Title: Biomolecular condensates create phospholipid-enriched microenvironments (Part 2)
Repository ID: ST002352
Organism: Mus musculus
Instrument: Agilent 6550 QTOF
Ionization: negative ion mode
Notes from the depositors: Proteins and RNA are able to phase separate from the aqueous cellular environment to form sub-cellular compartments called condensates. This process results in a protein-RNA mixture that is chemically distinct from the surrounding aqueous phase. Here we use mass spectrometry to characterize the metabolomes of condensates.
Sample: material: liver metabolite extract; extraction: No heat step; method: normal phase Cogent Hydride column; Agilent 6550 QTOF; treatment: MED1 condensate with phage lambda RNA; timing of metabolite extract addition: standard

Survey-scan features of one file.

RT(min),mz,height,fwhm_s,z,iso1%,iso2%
1.62,172.958,2.6e4,12,-,-,-
1.62,235.954,1.8e4,7,-,-,-
1.62,215.067,1.7e4,16,-,-,-
1.62,683.646,1.3e4,9,-,-,-
1.62,425.002,1.2e4,5,-,-,-
1.62,309.103,1.1e4,8,-,-,-
1.63,190.960,2.8e4,5,-,-,-
1.63,211.932,2.3e4,14,-,-,-
1.63,223.998,1.9e4,7,-,-,-
1.63,212.930,1.5e4,13,-,-,-
1.63,222.950,1.4e4,14,-,-,-
1.63,286.912,1.3e4,11,-,-,-
1.63,373.259,1.3e4,6,-,-,-
1.63,333.006,1.1e4,13,-,-,-
1.63,843.028,8.6e3,6,-,-,-
1.65,181.051,3.1e4,5,-,-,-
1.65,245.103,2.6e4,4,-,-,-
1.65,268.902,1.5e4,10,-,-,-
1.65,1036.006,1.2e4,10,-,-,-
1.65,303.000,1.1e4,4,-,-,-
1.65,853.032,9.3e3,7,-,-,-
1.67,332.917,2.7e4,7,-,-,-
1.67,183.016,2.2e4,4,-,-,-
1.67,252.942,2.0e4,7,-,-,-
1.67,548.020,1.9e4,25,-,-,-
1.67,205.035,1.9e4,6,-,-,-
1.67,329.923,1.6e4,7,-,-,-
1.67,319.004,9.3e3,5,-,-,-
1.68,500.291,1.2e4,5,-,-,-
1.70,142.974,4.7e4,9,-,-,-
1.70,140.977,4.4e4,11,-,-,-
1.70,87.972,2.8e4,11,-,-,-
1.70,195.977,2.5e4,9,-,-,-
1.70,193.980,2.0e4,8,-,-,-
1.70,89.969,1.6e4,9,-,-,-
1.70,70.946,1.6e4,10,-,-,-
1.70,144.972,1.5e4,10,-,-,-
1.70,72.943,1.3e4,9,-,-,-
1.70,197.972,1.2e4,5,-,-,-
1.70,123.949,1.1e4,5,-,-,-
1.73,218.942,3.1e4,35,-,-,-
1.73,955.977,2.8e4,9,-,-,-
1.73,220.939,2.1e4,36,-,-,-
1.75,89.024,1.7e4,32,-,-,-
1.77,452.072,4.6e4,4,-,-,-
1.77,302.054,3.4e4,4,-,-,-
1.77,94.981,3.2e4,9,-,-,-
1.77,91.040,3.1e4,16,-,-,-
1.77,182.012,1.3e4,8,-,-,-
1.78,335.002,4.1e4,59,-,-,-
1.78,218.078,4.0e4,14,-,-,-
1.78,320.986,3.9e4,6,-,-,-
1.78,92.996,3.7e4,114,-,-,-
1.78,588.216,3.5e4,6,-,-,-
1.78,469.135,3.5e4,5,-,-,-
1.78,352.997,3.4e4,94,-,-,-
1.78,235.001,3.1e4,6,-,-,-
1.78,385.002,2.8e4,92,-,-,-
1.78,367.005,2.7e4,94,-,-,-
1.78,255.089,2.5e4,4,-,-,-
1.78,287.051,2.4e4,21,-,-,-
1.78,213.010,2.0e4,5,-,-,-
1.78,264.998,1.8e4,53,-,-,-
1.78,282.995,1.3e4,6,-,-,-
1.80,455.110,4.0e4,9,-,-,-
1.80,388.066,2.9e4,5,-,-,-
1.80,417.009,2.6e4,95,-,-,-
1.80,458.108,2.5e4,6,-,-,-
1.80,399.009,1.9e4,81,-,-,-
1.80,804.358,1.8e4,5,-,-,-
1.80,190.035,1.8e4,18,-,-,-
1.80,101.024,1.8e4,20,-,-,-
1.80,777.359,1.6e4,4,-,-,-
1.80,182.048,1.5e4,4,-,-,-
1.80,250.995,1.5e4,10,-,-,-
1.80,214.998,1.2e4,14,-,-,-
1.80,809.027,1.1e4,9,-,-,-
1.80,494.015,1.1e4,7,-,-,-
1.80,506.015,9.3e3,4,-,-,-
1.81,374.050,4.3e4,6,-,-,-
1.81,83.013,3.6e4,18,-,-,-
1.81,41.002,2.3e4,20,-,-,-
1.81,154.869,2.3e4,6,-,-,-
1.81,157.863,2.2e4,6,-,-,-
1.81,209.993,1.8e4,19,-,-,-
1.81,859.286,1.7e4,6,-,-,-
1.81,444.092,1.4e4,4,-,-,-
1.81,671.025,1.3e4,35,-,-,-
1.81,815.028,1.2e4,18,-,-,-
1.81,779.027,1.2e4,26,-,-,-
1.83,827.213,1.5e4,10,-,-,-
1.83,731.024,1.3e4,37,-,-,-
1.83,652.025,1.1e4,8,-,-,-
1.85,144.003,2.5e4,20,-,-,-
1.85,287.000,2.0e4,81,-,-,-
1.85,226.003,1.3e4,10,-,-,-
1.85,182.989,1.3e4,22,-,-,-
1.85,198.994,1.2e4,14,-,-,-
1.86,85.029,4.2e4,19,-,-,-
1.86,247.001,1.8e4,40,-,-,-
1.86,121.029,1.7e4,12,-,-,-
1.86,493.014,1.6e4,40,-,-,-
1.86,501.013,1.4e4,41,-,-,-
1.86,717.023,1.2e4,35,-,-,-
1.86,819.029,1.1e4,12,-,-,-
1.86,285.999,1.1e4,9,-,-,-
1.86,512.017,1.0e4,8,-,-,-
1.88,491.006,2.1e4,37,-,-,-
1.88,313.002,1.5e4,12,-,-,-
1.88,637.089,1.4e4,25,-,-,-
1.88,677.025,1.4e4,37,-,-,-
1.88,789.032,1.3e4,27,-,-,-
1.88,707.024,1.3e4,38,-,-,-
1.88,797.028,1.1e4,7,-,-,-
1.88,757.026,1.1e4,30,-,-,-
1.88,502.015,1.1e4,10,-,-,-
1.88,562.020,1.0e4,11,-,-,-
1.90,418.076,4.2e4,59,-,-,-
1.90,245.005,3.3e4,17,-,-,-
1.90,355.051,3.3e4,14,-,-,-
1.90,267.010,2.7e4,86,-,-,-
1.90,473.020,2.4e4,29,-,-,-
1.90,140.984,2.1e4,42,-,-,-
1.90,549.013,1.7e4,54,-,-,-
1.90,689.013,1.7e4,42,1,62,-
1.90,437.008,1.6e4,45,-,-,-
1.90,355.005,1.6e4,37,-,-,-
1.90,687.019,1.4e4,38,-,-,-
1.90,300.011,1.4e4,17,-,-,-
1.90,575.018,1.3e4,40,-,-,-
1.90,516.018,1.3e4,39,-,-,-
1.90,745.024,1.2e4,30,-,-,-
1.90,394.005,1.2e4,14,-,-,-
1.90,330.919,1.2e4,4,-,-,-
1.90,765.026,1.2e4,20,-,-,-
1.90,283.000,1.1e4,5,-,-,-
1.90,799.028,1.1e4,22,-,-,-
1.90,220.003,1.1e4,5,-,-,-
1.90,600.021,1.1e4,19,-,-,-
1.90,448.017,1.1e4,7,-,-,-
1.90,432.013,1.1e4,8,-,-,-
1.90,558.020,1.1e4,13,-,-,-
1.90,839.027,1.0e4,13,-,-,-
1.91,351.049,2.4e4,20,-,-,-
1.91,126.905,2.0e4,75,-,-,-
1.91,463.011,1.4e4,43,-,-,-
1.91,651.021,1.4e4,40,-,-,-
1.91,827.031,1.2e4,27,-,-,-
1.91,763.026,1.2e4,32,-,-,-
1.91,743.025,1.2e4,36,-,-,-
1.91,472.025,1.2e4,12,-,-,-
1.91,368.006,1.1e4,10,-,-,-
1.93,467.007,1.9e4,81,-,-,-
1.93,365.007,1.5e4,47,-,-,-
1.93,557.017,1.3e4,39,-,-,-
1.93,333.037,1.2e4,11,-,-,-
1.93,801.027,1.2e4,32,-,-,-
1.93,113.990,1.2e4,4,-,-,-
1.93,813.028,1.1e4,20,-,-,-
1.93,598.020,9.8e3,11,-,-,-
1.95,302.035,3.6e4,7,-,-,-
1.95,423.008,2.0e4,84,-,-,-
1.95,397.005,1.5e4,42,-,-,-
1.95,589.017,1.4e4,38,-,-,-
1.95,115.004,1.2e4,18,-,-,-
1.95,480.013,1.1e4,7,-,-,-
1.95,492.014,9.8e3,11,-,-,-
1.96,426.992,1.8e4,10,-,-,-
1.96,605.018,1.5e4,45,-,-,-
1.96,489.012,1.3e4,39,-,-,-
1.96,563.503,1.2e4,9,-,-,-
1.98,561.489,2.2e4,30,-,-,-
1.98,280.993,1.9e4,18,-,-,-
1.98,211.932,1.8e4,10,-,-,-
1.98,326.025,1.8e4,39,-,-,-
1.98,675.032,1.7e4,51,-,-,-
1.98,805.027,1.0e4,17,-,-,-
1.98,811.029,1.0e4,16,-,-,-
2.00,209.935,4.7e4,13,-,-,-
2.00,147.030,4.5e4,29,-,-,-
2.00,449.099,1.9e4,76,-,-,-
2.00,513.014,1.6e4,45,-,-,-
2.00,521.013,1.3e4,41,-,-,-
2.00,741.025,1.2e4,31,-,-,-
2.00,769.024,1.2e4,27,-,-,-
2.00,212.930,1.2e4,5,-,-,-
2.00,759.027,1.2e4,26,-,-,-
2.00,775.026,1.2e4,23,-,-,-
2.00,825.027,1.1e4,17,-,-,-
2.00,785.033,1.1e4,11,-,-,-
2.00,456.015,1.1e4,9,-,-,-
2.00,550.017,1.1e4,7,-,-,-
2.00,482.017,1.1e4,14,-,-,-
2.00,526.019,1.0e4,15,-,-,-
2.01,320.989,2.2e4,9,-,-,-
2.01,188.000,1.9e4,82,-,-,-
2.01,517.011,1.8e4,63,-,-,-
2.01,499.011,1.7e4,50,-,-,-
2.01,272.884,1.6e4,19,-,-,-
2.01,313.004,1.5e4,6,-,-,-
2.01,507.014,1.4e4,40,-,-,-
2.01,547.014,1.4e4,39,-,-,-
2.01,597.016,1.4e4,41,-,-,-
2.01,783.027,1.3e4,27,-,-,-
2.01,793.027,1.2e4,26,-,-,-
2.01,781.026,1.2e4,23,-,-,-
2.01,795.027,1.2e4,35,-,-,-
2.03,660.040,2.6e4,40,-,-,-
2.03,254.997,2.0e4,11,-,-,-
2.03,370.997,1.7e4,34,-,-,-
2.03,307.003,1.7e4,60,-,-,-
2.03,351.009,1.6e4,23,-,-,-
2.03,509.008,1.5e4,41,-,-,-
2.03,623.016,1.5e4,41,-,-,-
2.03,553.013,1.4e4,42,-,-,-
2.03,333.014,1.4e4,16,-,-,-
2.03,585.013,1.3e4,38,-,-,-
2.03,641.018,1.3e4,38,-,-,-
2.03,671.267,1.2e4,16,-,-,-
2.03,705.021,1.2e4,37,-,-,-
2.03,226.007,1.2e4,17,-,-,-
2.03,831.027,1.1e4,18,-,-,-
2.03,500.016,1.1e4,18,-,-,-
2.03,630.023,1.0e4,10,-,-,-
2.03,662.030,1.0e4,15,-,-,-
2.05,431.010,1.7e4,62,-,-,-
2.05,220.028,1.6e4,18,-,-,-
2.05,218.965,1.6e4,24,-,-,-
2.05,617.016,1.5e4,38,-,-,-
2.05,220.002,1.4e4,21,-,-,-
2.05,665.022,1.3e4,39,-,-,-
2.05,807.029,1.2e4,26,-,-,-
2.05,580.021,1.2e4,19,-,-,-
2.05,474.020,1.1e4,17,-,-,-
2.05,833.029,1.1e4,16,-,-,-
2.05,803.031,1.1e4,10,-,-,-
2.05,400.011,1.1e4,9,-,-,-
2.05,821.029,1.1e4,24,-,-,-
2.05,690.021,1.1e4,12,-,-,-
2.06,358.999,2.9e4,123,-,-,-
2.06,537.014,1.7e4,45,-,-,-
2.06,481.013,1.7e4,62,-,-,-
2.06,461.011,1.5e4,40,-,-,-
2.06,421.004,1.4e4,44,-,-,-
2.06,411.010,1.4e4,41,-,-,-
2.06,676.032,1.3e4,36,-,-,-
2.06,282.997,1.3e4,12,-,-,-
2.06,797.028,1.2e4,8,-,-,-
2.06,787.026,1.2e4,31,-,-,-
2.08,244.989,4.1e4,115,-,-,-
2.08,259.002,2.9e4,112,-,-,-
2.08,329.153,1.8e4,33,-,-,-
2.08,453.004,1.5e4,57,-,-,-
2.08,615.018,1.4e4,39,-,-,-
2.08,571.017,1.3e4,39,-,-,-
2.08,200.989,1.3e4,15,-,-,-
2.08,698.020,1.2e4,25,-,-,-
2.08,735.024,1.2e4,25,-,-,-
2.08,370.008,1.1e4,28,-,-,-
2.08,809.030,1.1e4,17,-,-,-
2.10,320.995,2.2e4,69,-,-,-
2.10,234.996,2.1e4,44,-,-,-
2.10,268.995,1.9e4,47,-,-,-
2.10,523.009,1.9e4,65,-,-,-
2.10,505.011,1.8e4,64,-,-,-
2.10,661.028,1.5e4,42,-,-,-
2.10,699.022,1.4e4,40,-,-,-
2.10,611.018,1.4e4,39,-,-,-
2.10,659.042,1.3e4,18,-,-,-
2.10,696.025,1.3e4,31,-,-,-
2.10,1036.004,1.3e4,8,-,-,-
2.10,723.023,1.2e4,28,-,-,-
2.10,182.053,1.2e4,17,-,-,-
2.10,498.019,1.2e4,35,-,-,-
2.10,530.019,1.2e4,37,-,-,-
2.10,528.018,1.1e4,20,-,-,-
2.11,182.023,4.6e4,12,-,-,-
2.11,357.005,1.6e4,58,-,-,-
2.11,563.017,1.6e4,47,-,-,-
2.11,184.017,1.6e4,7,-,-,-
2.11,297.002,1.5e4,39,-,-,-
2.11,262.997,1.5e4,31,-,-,-
2.11,508.040,1.4e4,10,-,-,-
2.11,631.088,1.4e4,21,-,-,-
2.11,603.017,1.4e4,39,-,-,-
2.11,533.015,1.4e4,42,-,-,-
2.11,250.998,1.3e4,39,-,-,-
2.11,755.025,1.3e4,33,-,-,-
2.11,366.014,1.3e4,35,-,-,-
2.11,496.018,1.1e4,13,-,-,-
2.11,538.019,1.1e4,18,-,-,-
2.11,656.033,1.0e4,9,-,-,-
2.13,645.086,2.1e4,43,-,-,-
2.13,631.019,1.4e4,44,-,-,-
2.13,479.010,1.4e4,46,-,-,-
2.13,627.019,1.4e4,43,-,-,-
2.13,413.008,1.4e4,63,-,-,-
2.13,679.023,1.3e4,39,-,-,-
2.13,649.025,1.2e4,8,-,-,-
2.13,299.006,1.2e4,23,-,-,-
2.13,206.015,1.2e4,20,-,-,-
2.13,297.098,1.1e4,8,-,-,-
2.13,428.015,1.1e4,8,-,-,-
2.13,622.025,1.0e4,11,-,-,-
2.15,215.014,1.9e4,21,-,-,-
2.15,159.030,1.5e4,12,-,-,-
2.15,275.002,1.5e4,44,-,-,-
2.15,276.024,1.4e4,33,-,-,-
2.15,415.005,1.4e4,26,-,-,-
2.15,525.017,1.3e4,44,-,-,-
2.15,636.052,1.1e4,9,-,-,-
2.15,518.018,1.1e4,14,-,-,-
2.15,773.028,1.1e4,6,-,-,-
2.15,446.015,1.0e4,18,-,-,-
2.16,274.999,1.5e4,8,-,-,-
2.16,379.005,1.5e4,48,-,-,-
2.16,236.002,1.4e4,39,-,-,-
2.16,527.010,1.4e4,43,-,-,-
2.16,670.032,1.2e4,26,-,-,-
2.16,504.016,1.1e4,14,-,-,-
2.18,607.132,3.1e4,100,-,-,-
2.18,212.980,2.0e4,60,-,-,-
2.18,555.013,1.6e4,52,-,-,-
2.18,333.037,1.4e4,10,-,-,-
2.18,101.002,1.4e4,39,-,-,-
2.18,284.016,1.4e4,24,-,-,-
2.18,302.037,1.3e4,7,-,-,-
2.18,623.129,1.3e4,25,-,-,-
2.18,364.008,1.2e4,30,-,-,-
2.18,606.158,1.2e4,16,-,-,-
2.18,506.017,1.1e4,26,-,-,-
2.18,187.000,1.1e4,8,-,-,-
2.18,672.031,1.1e4,26,-,-,-
2.18,454.012,1.1e4,7,-,-,-
2.18,398.015,1.1e4,13,-,-,-
2.18,478.016,1.1e4,6,-,-,-
2.20,168.990,4.7e4,229,-,-,-
2.20,674.039,3.1e4,100,-,-,-
2.20,375.006,1.5e4,41,-,-,-
2.20,565.015,1.4e4,43,-,-,-
2.20,483.013,1.4e4,42,-,-,-
2.20,272.001,1.4e4,33,-,-,-
2.20,294.179,1.3e4,31,-,-,-
2.20,432.014,1.1e4,11,-,-,-
2.20,311.006,1.1e4,5,-,-,-
2.20,472.022,1.1e4,4,-,-,-
2.20,222.985,1.1e4,10,-,-,-
2.20,412.011,1.1e4,10,-,-,-
2.20,500.017,1.1e4,10,-,-,-
2.20,785.030,1.1e4,9,-,-,-
2.20,558.020,1.0e4,7,-,-,-
2.21,408.997,2.6e4,108,-,-,-
2.21,419.008,1.6e4,44,-,-,-
2.21,348.003,1.5e4,41,-,-,-
2.21,236.998,1.4e4,45,-,-,-
2.21,299.003,1.4e4,17,-,-,-
2.21,333.003,1.3e4,10,-,-,-
2.21,497.016,1.3e4,38,-,-,-
2.21,298.014,1.3e4,27,-,-,-
2.21,288.006,1.1e4,13,-,-,-
2.21,450.014,1.1e4,9,-,-,-
2.23,254.990,3.6e4,43,-,-,-
2.23,394.012,1.4e4,28,-,-,-
2.23,445.082,1.3e4,10,-,-,-
2.23,440.014,1.1e4,12,-,-,-
2.23,594.020,1.0e4,6,-,-,-
2.25,180.991,3.3e4,128,-,-,-
2.25,441.003,2.3e4,92,-,-,-
2.25,658.046,1.6e4,37,-,-,-
2.25,401.009,1.5e4,41,-,-,-
2.25,609.018,1.4e4,39,-,-,-
2.25,213.880,1.3e4,21,-,-,-
2.25,539.016,1.2e4,37,-,-,-
2.25,314.013,1.2e4,29,-,-,-
2.25,418.019,1.1e4,14,-,-,-
2.26,276.993,4.1e4,208,-,-,-
2.26,361.998,3.3e4,53,-,-,-
2.26,306.052,2.6e4,8,-,-,-
2.26,426.999,1.9e4,75,-,-,-
2.26,352.008,1.7e4,45,-,-,-
2.26,323.005,1.5e4,51,-,-,-
2.26,545.016,1.5e4,39,-,-,-
2.26,559.012,1.3e4,39,-,-,-
2.26,283.082,1.2e4,18,-,-,-
2.26,282.999,1.2e4,12,-,-,-
2.26,456.015,1.1e4,10,-,-,-
2.28,111.019,4.0e4,11,-,-,-
2.28,309.000,3.3e4,127,-,-,-
2.28,361.005,2.4e4,30,-,-,-
2.28,225.001,1.7e4,62,-,-,-
2.28,334.014,1.6e4,52,-,-,-
2.28,445.007,1.3e4,40,-,-,-
2.28,452.011,1.2e4,27,-,-,-
2.28,296.011,1.0e4,5,-,-,-
2.29,343.003,2.9e4,121,-,-,-
2.29,458.999,2.5e4,84,-,-,-
2.29,213.055,2.1e4,14,-,-,-
2.29,326.021,1.5e4,16,-,-,-
2.29,384.012,1.5e4,42,-,-,-
2.29,256.236,1.3e4,15,-,-,-
